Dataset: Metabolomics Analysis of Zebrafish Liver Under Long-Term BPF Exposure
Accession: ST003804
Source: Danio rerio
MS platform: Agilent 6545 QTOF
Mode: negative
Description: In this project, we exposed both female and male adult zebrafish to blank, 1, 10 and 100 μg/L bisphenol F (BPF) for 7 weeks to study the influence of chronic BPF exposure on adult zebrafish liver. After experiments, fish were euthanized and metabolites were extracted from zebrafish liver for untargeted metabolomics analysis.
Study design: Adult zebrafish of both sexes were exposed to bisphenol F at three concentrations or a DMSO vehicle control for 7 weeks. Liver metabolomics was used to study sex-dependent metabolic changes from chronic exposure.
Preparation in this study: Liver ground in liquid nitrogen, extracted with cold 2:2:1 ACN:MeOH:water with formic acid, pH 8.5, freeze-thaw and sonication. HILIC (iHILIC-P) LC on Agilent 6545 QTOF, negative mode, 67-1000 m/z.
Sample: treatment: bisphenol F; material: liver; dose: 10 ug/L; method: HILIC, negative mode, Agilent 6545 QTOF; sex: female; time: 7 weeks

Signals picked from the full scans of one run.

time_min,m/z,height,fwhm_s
0.33,119.0,1.1e4,4
0.57,119.0,1.2e4,6
0.60,103.0,5.5e2,25
0.61,84.0,9.5e2,25
0.61,183.9,8.2e2,4
0.61,143.1,4.6e2,14
0.68,157.1,5.5e2,9
0.68,97.0,5.2e2,43
0.70,311.2,8.6e2,13
0.70,83.0,6.4e2,17
0.70,171.0,6.2e2,15
0.70,87.0,5.0e2,36
0.71,166.1,2.7e3,21
0.73,104.0,1.1e3,20
0.73,77.0,7.4e2,25
0.73,208.9,5.9e2,14
0.80,95.0,1.2e4,29
0.80,336.9,8.7e2,14
0.80,169.1,7.7e2,16
0.81,173.0,2.3e3,15
0.83,116.9,8.1e2,19
0.90,865.5,9.4e4,5
0.90,509.3,8.3e4,5
0.90,507.3,1.5e3,6
0.90,489.3,8.9e2,7
0.90,525.3,8.4e2,6
0.90,495.3,7.6e2,6
0.91,473.3,6.7e3,6
0.91,283.3,5.6e3,6
0.91,325.2,5.3e3,7
0.91,339.2,3.2e3,6
0.91,747.5,2.9e3,5
0.91,265.1,2.6e3,7
0.91,773.5,2.4e3,5
0.91,590.4,2.3e3,6
0.91,771.5,1.0e3,5
0.91,337.2,8.1e2,6
0.91,535.3,6.6e2,7
0.91,465.3,6.1e2,4
0.93,311.2,5.6e3,7
0.93,321.2,3.9e3,7
0.93,297.2,2.0e3,7
0.93,434.2,1.6e3,6
0.93,279.2,9.0e2,6
0.93,383.4,5.9e2,7
0.93,388.2,5.8e2,6
0.95,327.2,5.5e5,4
0.95,605.4,8.2e3,5
0.95,229.1,2.1e3,6
0.95,362.2,1.6e3,6
0.95,591.4,1.5e3,7
0.95,719.5,1.2e3,4
0.95,408.2,1.2e3,7
0.95,349.3,8.6e2,6
0.95,655.5,8.1e2,4
0.95,337.3,7.4e2,5
0.95,355.3,6.8e2,8
0.96,281.3,2.4e5,6
0.96,883.5,3.9e4,5
0.96,301.2,3.8e4,6
0.96,881.5,3.8e4,5
0.96,834.5,2.4e4,5
0.96,885.6,1.8e4,5
0.96,806.5,1.6e4,5
0.96,331.3,4.6e3,6
0.96,307.3,4.4e3,6
0.96,907.5,3.5e3,5
0.96,305.3,3.0e3,7
0.96,909.6,2.6e3,5
0.96,905.5,1.4e3,6
0.96,833.5,1.3e3,6
0.96,832.5,1.3e3,6
0.96,903.5,7.6e2,5
0.96,869.5,6.6e2,8
0.96,271.2,6.3e2,8
0.96,357.3,6.2e2,6
0.96,820.5,5.7e2,4
0.96,577.4,4.9e2,4
0.98,255.2,1.6e5,8
0.98,279.2,5.8e4,7
0.98,249.0,5.0e4,27
0.98,855.5,8.1e3,5
0.98,857.5,5.5e3,5
0.98,879.5,4.2e3,5
0.98,253.2,3.6e3,6
0.98,859.5,2.3e3,6
0.98,277.2,1.9e3,8
0.98,267.2,1.2e3,5
0.98,241.2,1.1e3,8
0.98,305.2,1.1e3,6
0.98,454.2,9.4e2,5
0.98,555.3,7.1e2,6
1.00,697.3,7.1e3,5
1.00,309.2,3.7e3,5
1.00,269.2,5.4e2,6
1.00,297.2,4.6e2,7
1.01,293.2,6.6e4,5
1.01,429.4,7.3e3,6
1.01,227.2,1.9e3,8
1.01,536.5,1.8e3,4
1.01,114.9,1.4e3,6
1.01,513.3,1.0e3,7
1.01,483.3,8.3e2,8
1.01,236.1,7.3e2,5
1.03,515.3,1.3e5,6
1.03,848.6,1.0e3,10
1.03,267.2,7.8e2,4
1.05,790.5,2.7e4,7
1.05,822.6,2.8e3,4
1.05,199.2,1.2e3,7
1.05,760.5,8.7e2,7
1.05,239.1,7.5e2,9
1.05,501.3,4.8e2,7
1.06,762.5,6.4e4,7
1.06,894.6,4.1e4,6
1.06,788.5,1.4e4,7
1.06,786.5,8.4e3,7
1.06,736.5,3.6e3,7
1.06,876.6,3.4e3,8
1.06,880.6,3.2e3,7
1.06,938.6,3.0e3,7
1.06,878.6,2.8e3,8
1.06,912.5,2.3e3,8
1.06,746.5,2.3e3,7
1.06,914.6,1.8e3,8
1.06,940.6,1.7e3,8
1.06,920.6,1.6e3,8
1.06,874.6,1.4e3,9
1.06,918.6,1.2e3,8
1.06,916.6,1.1e3,8
1.06,776.5,1.0e3,7
1.06,814.5,6.4e2,8
1.06,716.5,5.5e2,6
1.08,866.6,4.9e5,7
1.08,892.6,7.3e4,6
1.08,850.6,2.9e4,7
1.08,840.5,2.7e4,7
1.08,890.6,2.4e4,7
1.08,846.6,7.4e3,7
1.08,844.6,7.2e3,8
1.08,804.6,5.7e3,8
1.08,864.5,5.1e3,7
1.08,848.6,3.7e3,6
1.08,802.6,1.5e3,8
1.08,816.5,1.3e3,9
1.08,897.6,1.2e3,8
1.08,888.5,1.1e3,8
1.08,826.6,7.7e2,8
1.08,879.6,7.1e2,9
1.08,830.6,6.6e2,8
1.08,828.6,6.5e2,8
1.08,838.5,4.6e2,5
1.10,820.6,1.0e5,6
1.10,818.6,2.3e4,7
1.10,157.1,1.2e4,6
1.10,171.1,4.0e3,7
1.10,824.5,1.8e3,8
1.10,794.6,1.4e3,8
1.10,834.6,7.8e2,8
1.10,832.6,4.9e2,7
1.11,165.0,1.1e3,6
1.13,143.1,2.1e3,4
1.15,545.3,1.4e3,8
1.15,183.0,6.4e2,17
1.16,531.3,7.9e5,8
1.16,529.3,2.9e3,9
1.16,114.9,1.3e3,11
1.18,113.0,1.7e4,4
1.18,69.0,2.9e3,4
1.18,498.3,2.3e3,10
1.20,763.6,5.8e3,8
1.20,220.1,3.1e3,7
1.21,185.0,4.8e3,7
1.21,381.2,4.6e2,6
1.23,568.3,1.8e3,6
1.23,129.1,8.8e2,5
1.23,569.3,5.8e2,5
1.23,333.1,4.7e2,4
1.25,628.3,6.8e4,5
1.25,524.3,2.0e4,4
1.25,129.1,4.5e3,6
1.25,568.3,3.5e3,4
1.25,612.3,3.3e3,5
1.25,610.4,3.0e3,5
1.25,599.3,2.8e3,5
1.25,619.3,2.5e3,6
1.25,608.4,1.6e3,5
1.25,481.2,7.1e2,7
1.25,352.3,7.0e2,14
1.25,87.0,5.5e2,6
1.26,582.3,1.0e5,4
1.26,584.4,9.5e4,4
1.26,480.3,2.3e4,4
1.26,566.3,5.3e3,4
1.26,478.3,4.8e3,5
1.26,597.3,3.3e3,5
1.26,602.3,3.1e3,5
1.26,435.3,2.6e3,5
1.26,617.3,2.0e3,5
1.26,437.3,1.6e3,4
